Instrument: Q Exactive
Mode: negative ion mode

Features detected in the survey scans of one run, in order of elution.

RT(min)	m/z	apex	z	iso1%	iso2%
11.76	338.067	4.7e5	1	13	5
11.76	135.025	4.1e5	-	-	-
11.76	90.028	4.1e4	-	-	-
11.76	74.994	3.9e4	-	-	-
11.78	100.041	1.4e5	-	-	-
11.78	568.073	6.9e4	-	-	-
11.78	154.015	5.6e4	-	-	-
11.78	135.013	4.5e4	-	-	-
11.78	301.036	3.9e4	-	-	-
11.80	291.088	5.6e4	-	-	-
11.81	135.036	3.3e5	-	-	-
11.81	168.982	1.8e5	-	-	-
11.81	404.029	1.6e5	-	-	-
11.81	390.037	1.5e5	-	-	-
11.81	395.029	1.4e5	-	-	-
11.81	318.048	8.2e4	-	-	-
11.81	135.048	7.7e4	-	-	-
11.81	336.047	6.3e4	-	-	-
11.81	135.015	4.7e4	-	-	-
11.81	532.076	4.3e4	-	-	-
11.81	101.036	4.0e4	-	-	-
11.83	465.984	5.5e4	1	35	-
11.83	134.989	2.8e5	-	-	-
11.83	83.014	2.0e5	-	-	-
11.83	135.073	1.7e5	-	-	-
11.83	84.009	1.0e5	-	-	-
11.83	177.041	6.1e4	-	-	-
11.83	112.041	5.8e4	-	-	-
11.83	137.941	4.8e4	-	-	-
11.83	288.084	4.6e4	-	-	-
11.83	335.027	4.3e4	-	-	-
11.83	425.074	4.2e4	-	-	-
11.83	423.261	4.1e4	-	-	-
11.83	129.039	4.0e4	-	-	-
11.83	563.036	4.0e4	-	-	-
11.86	112.988	3.6e5	-	-	-
11.86	154.999	2.4e5	-	-	-
11.86	483.044	1.4e5	-	-	-
11.86	113.036	1.2e5	-	-	-
11.86	205.036	1.1e5	-	-	-
